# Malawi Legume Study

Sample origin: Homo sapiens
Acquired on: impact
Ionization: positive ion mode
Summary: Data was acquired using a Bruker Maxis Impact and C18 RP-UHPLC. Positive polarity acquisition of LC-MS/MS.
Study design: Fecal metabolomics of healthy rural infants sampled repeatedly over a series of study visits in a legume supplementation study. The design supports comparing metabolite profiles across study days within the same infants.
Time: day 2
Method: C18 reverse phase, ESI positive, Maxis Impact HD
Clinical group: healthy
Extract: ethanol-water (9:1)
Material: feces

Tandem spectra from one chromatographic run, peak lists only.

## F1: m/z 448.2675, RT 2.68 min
productMz = [448.2708, 442.0849, 398.7416, 392.2337, 391.2425, 381.0316, 349.2090, 239.0900, 195.1175, 167.0785, 156.0751, 143.1263, 142.1229, 110.0723]
rel_int = [0.434, 0.137, 0.172, 0.120, 0.146, 0.105, 0.516, 0.108, 0.125, 0.096, 0.373, 0.134, 1.000, 0.251]

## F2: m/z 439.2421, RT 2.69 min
productMz = [439.2406, 334.1389, 323.0895, 292.2033, 283.0175, 281.1147, 275.1783, 274.1907, 221.1275, 204.1022, 176.1098, 148.0458, 147.0435, 119.0491]
rel_int = [0.491, 0.081, 0.087, 0.977, 0.076, 0.081, 0.326, 0.148, 0.186, 1.000, 0.089, 0.155, 0.913, 0.085]

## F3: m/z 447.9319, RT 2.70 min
productMz = [447.9317, 391.8858, 371.0544, 349.2036, 266.1870, 255.1374, 239.1773, 229.1652, 195.1142, 156.0754, 143.0645, 142.1227, 126.0564, 85.0322]
rel_int = [0.284, 0.088, 0.093, 0.096, 0.103, 0.122, 0.096, 0.090, 0.143, 0.316, 0.096, 1.000, 0.127, 0.101]

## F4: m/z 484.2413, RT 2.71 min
productMz = [484.2445, 471.2729, 455.2739, 442.7534, 391.2375, 322.2141, 309.1849, 234.1149, 230.1382, 177.0563, 164.0417, 149.0607, 129.1036, 110.0700]
rel_int = [1.000, 0.325, 0.210, 0.177, 0.144, 0.259, 0.144, 0.462, 0.157, 0.397, 0.184, 0.157, 0.148, 0.134]

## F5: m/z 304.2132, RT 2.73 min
productMz = [304.2113, 238.1214, 236.9564, 220.0552, 216.1824, 208.9083, 193.0141, 145.0508, 144.1099, 144.0861, 141.0695, 133.1030, 124.0480, 85.0186]
rel_int = [1.000, 0.148, 0.090, 0.090, 0.110, 0.138, 0.103, 0.121, 0.083, 0.097, 0.124, 0.079, 0.093, 0.128]

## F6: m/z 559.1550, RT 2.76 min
productMz = [434.0555, 410.1988, 394.6992, 358.9483, 353.9965, 352.0996, 335.0934, 334.0920, 298.1381, 280.0082, 208.0662, 190.0522, 162.0555, 118.0879]
rel_int = [0.104, 0.096, 0.093, 0.110, 0.107, 0.169, 0.214, 0.265, 0.087, 0.093, 0.341, 0.251, 1.000, 0.127]

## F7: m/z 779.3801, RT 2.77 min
productMz = [698.3612, 546.2917, 545.2962, 528.2787, 460.2247, 367.1383, 366.1384, 204.0860, 204.0654, 168.0675, 157.0480, 142.1209, 138.0558, 126.0582]
rel_int = [0.179, 0.158, 0.352, 0.197, 0.158, 0.224, 1.000, 0.170, 0.197, 0.570, 0.149, 0.272, 0.737, 0.152]

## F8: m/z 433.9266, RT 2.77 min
productMz = [433.9254, 396.2305, 352.1938, 321.1926, 292.2049, 275.1791, 204.1019, 197.1268, 183.1465, 156.0782, 147.0442, 126.0543, 119.0471, 86.0944]
rel_int = [0.068, 0.141, 0.055, 0.097, 0.316, 0.198, 0.417, 0.045, 0.064, 0.072, 1.000, 0.078, 0.183, 0.094]

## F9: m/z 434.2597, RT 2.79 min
productMz = [421.2168, 396.2344, 321.1927, 292.2021, 275.1754, 274.1921, 221.1299, 204.1023, 203.1172, 183.1491, 156.0786, 147.0444, 119.0491, 110.0716]
rel_int = [0.022, 0.047, 0.023, 0.541, 0.201, 0.053, 0.066, 0.639, 0.089, 0.027, 0.027, 1.000, 0.150, 0.024]

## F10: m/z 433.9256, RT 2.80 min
productMz = [396.2307, 292.2018, 275.1764, 274.1901, 221.1303, 218.1182, 204.1017, 203.1193, 183.1493, 156.0773, 147.0441, 119.0486, 110.0724, 86.0973]
rel_int = [0.026, 0.363, 0.139, 0.034, 0.050, 0.048, 0.521, 0.061, 0.031, 0.038, 1.000, 0.122, 0.026, 0.035]

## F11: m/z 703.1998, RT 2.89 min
productMz = [703.1989, 701.4103, 645.0114, 644.0118, 486.1094, 383.0521, 352.0996, 299.0121, 262.0719, 252.0675, 208.0575, 190.0546, 175.0766, 162.0461]
rel_int = [0.438, 0.145, 0.276, 1.000, 0.135, 0.135, 0.227, 0.122, 0.240, 0.151, 0.155, 0.405, 0.122, 0.148]

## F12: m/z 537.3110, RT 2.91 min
productMz = [537.3077, 480.2243, 473.0989, 462.0621, 387.8780, 222.0873, 204.1004, 184.1921, 177.0501, 172.1520, 171.1482, 147.1199, 147.0423, 120.0825]
rel_int = [1.000, 0.169, 0.102, 0.108, 0.099, 0.102, 0.201, 0.105, 0.283, 0.102, 0.175, 0.150, 0.239, 0.153]
